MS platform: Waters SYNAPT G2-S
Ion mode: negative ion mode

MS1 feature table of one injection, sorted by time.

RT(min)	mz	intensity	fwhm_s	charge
13.31	392.877	4.7e2	20	-
13.31	827.778	4.2e2	15	-
13.31	764.805	3.9e2	32	-
13.31	670.760	3.4e2	48	-
13.31	843.753	3.3e2	24	-
13.31	323.165	3.3e2	28	-
13.31	809.759	2.8e2	28	-
13.31	515.129	2.8e2	43	-
13.31	811.757	2.3e2	35	-
13.37	342.873	3.1e2	41	-
13.45	325.184	1.4e3	41	-
13.45	102.933	1.1e3	20	-
13.45	132.868	7.7e2	40	-
13.45	136.862	4.9e2	45	-
13.45	328.903	3.9e2	28	-
13.50	134.866	1.0e3	40	-
13.50	114.934	8.9e2	16	-
13.50	289.120	5.2e2	16	-
13.58	238.076	1.7e3	20	2
13.58	268.868	1.2e3	16	-
13.58	168.989	1.1e3	25	-
13.58	265.828	1.0e3	16	-
13.58	118.927	9.9e2	21	-
13.58	245.066	9.3e2	20	-
13.58	149.994	8.0e2	25	-
13.58	184.877	7.9e2	20	-
13.58	329.838	6.3e2	20	-
13.58	311.832	4.0e2	33	-
13.58	186.874	3.8e2	23	-
13.58	416.845	3.0e2	33	-
13.58	274.885	2.9e2	53	-
13.58	250.840	2.7e2	36	-
13.58	336.855	2.6e2	36	-
13.58	306.829	2.3e2	52	-
13.64	229.874	7.0e2	52	-
13.64	217.861	5.9e2	23	-
13.64	326.901	5.2e2	36	-
13.64	351.163	4.9e2	16	-
13.64	279.856	4.2e2	28	-
13.64	162.933	3.3e2	15	-
13.64	244.883	2.9e2	28	-
13.64	187.882	2.5e2	36	-
13.64	498.788	2.1e2	28	-
13.72	307.855	1.5e3	28	-
13.72	237.907	9.2e2	20	-
13.72	261.848	8.4e2	20	-
13.72	161.925	7.5e2	36	-
13.72	359.870	5.6e2	41	-
13.72	206.973	5.0e2	33	-
13.72	342.824	4.2e2	39	-
13.72	407.814	4.2e2	36	-
13.72	388.801	3.8e2	28	-
13.72	560.793	3.7e2	33	-
13.72	379.820	3.6e2	15	-
13.72	258.916	3.5e2	51	-
13.72	422.822	3.2e2	48	-
13.72	592.728	2.4e2	36	-
13.72	339.825	2.2e2	24	-
13.72	524.741	2.1e2	24	-
13.72	410.814	2.0e2	43	-
13.72	289.935	1.5e2	56	-
13.78	424.817	2.0e3	39	-
13.78	167.918	1.3e3	43	-
13.78	163.941	1.2e3	31	-
13.78	488.827	1.1e3	36	1
13.78	263.866	1.1e3	23	-
13.78	149.908	1.0e3	48	-
13.78	135.902	9.2e2	28	-
13.78	218.868	8.1e2	28	-
13.78	211.908	7.7e2	48	-
13.78	323.854	7.5e2	39	-
13.78	241.899	7.4e2	20	-
13.78	482.811	7.1e2	28	-
13.78	475.836	7.0e2	39	-
13.78	196.912	6.4e2	20	-
13.78	418.844	5.8e2	24	-
13.78	225.897	5.6e2	23	-
13.78	618.784	5.3e2	20	-
13.78	463.768	5.2e2	36	-
13.78	427.857	5.0e2	64	-
13.78	537.768	5.0e2	24	-
13.78	605.755	4.9e2	31	-
13.78	346.840	4.9e2	35	-
13.78	395.779	4.8e2	20	-
13.78	595.697	4.8e2	36	-
13.78	531.752	4.8e2	15	-
13.78	443.829	4.8e2	23	-
13.78	550.796	4.7e2	33	-
13.78	191.935	4.6e2	28	-
13.78	335.890	4.0e2	48	-
13.78	475.802	3.5e2	15	-
13.78	137.899	3.4e2	23	-
13.78	456.790	3.3e2	33	-
13.78	199.941	3.2e2	28	-
13.78	437.847	2.8e2	36	-
13.78	308.863	2.7e2	39	-
13.78	330.843	2.4e2	23	-
13.78	486.786	2.3e2	23	-
13.78	673.674	2.3e2	31	-
13.78	174.879	2.0e2	24	-
13.78	401.832	1.6e2	67	-
13.78	497.817	1.4e2	20	-
13.83	492.803	1.2e3	33	-
13.83	350.858	9.8e2	28	-
13.83	143.935	9.4e2	28	-
13.83	294.830	9.4e2	44	-
13.83	297.900	7.3e2	75	-
13.83	391.842	5.7e2	39	-
13.83	233.930	5.7e2	23	-
13.83	556.813	5.2e2	28	-
13.83	428.793	5.1e2	36	-
13.83	247.893	4.2e2	52	-
13.83	193.917	3.9e2	33	-
13.83	776.636	3.6e2	24	-
13.83	634.752	3.1e2	15	-
13.83	506.771	3.1e2	33	-
13.83	178.977	3.0e2	36	-
13.83	231.871	3.0e2	35	-
13.83	234.863	2.8e2	28	-
13.83	261.886	2.1e2	33	-
13.83	165.903	1.9e2	52	-
13.91	478.770	6.0e2	16	-
13.91	241.883	4.9e2	67	-
13.91	354.835	4.7e2	33	-
13.91	421.838	4.0e2	44	-
13.91	574.756	3.0e2	56	-
13.91	527.819	2.9e2	56	-
13.91	508.767	2.8e2	24	-
13.91	375.842	2.8e2	41	-
13.91	496.781	2.7e2	39	-
13.91	363.890	1.9e2	24	-
13.91	718.747	1.9e2	44	-
13.97	278.853	9.3e2	36	-
13.97	307.891	4.1e2	48	-
13.97	576.756	3.2e2	39	-
13.97	149.928	2.7e2	36	-
13.97	486.793	2.1e2	52	-
13.97	673.742	2.1e2	20	-
13.97	272.885	2.0e2	21	-
14.05	357.828	3.9e2	39	-
14.05	624.799	3.6e2	31	-
14.05	248.906	3.0e2	62	-
14.05	650.759	2.5e2	51	-
14.05	410.783	2.4e2	36	-
14.05	514.786	1.8e2	28	-
14.05	303.846	1.8e2	28	-
14.05	627.778	1.5e2	28	-
14.10	357.869	3.2e2	48	-
14.10	582.774	3.0e2	39	-
14.10	446.905	2.7e2	39	-
14.10	197.902	2.4e2	52	-
14.10	507.874	2.4e2	47	-
14.10	312.838	2.2e2	39	-
14.10	493.805	1.6e2	35	-
14.10	373.880	1.6e2	28	-
14.10	340.867	1.3e2	16	-
14.18	601.822	2.7e2	39	-
14.18	575.759	2.3e2	39	-
14.18	476.837	2.0e2	44	-
14.24	285.909	3.9e2	20	-
14.24	426.804	2.1e2	41	-
14.30	271.874	7.7e2	51	-
14.30	439.887	4.9e2	43	-
14.30	245.861	4.2e2	31	-
14.30	322.907	2.7e2	20	-
14.30	212.005	2.2e2	32	-
14.30	367.863	1.6e2	59	-
14.30	161.897	1.4e2	41	-
14.30	549.810	1.4e2	39	-
14.38	398.866	2.7e2	44	-
14.38	197.893	1.9e2	31	-
14.43	408.849	2.4e2	43	-
14.43	445.844	2.1e2	23	-
14.51	321.858	3.5e2	39	-
14.51	244.888	2.8e2	35	-
14.51	440.888	1.8e2	23	-
14.51	346.797	1.2e2	39	-
14.57	326.903	2.2e2	15	-
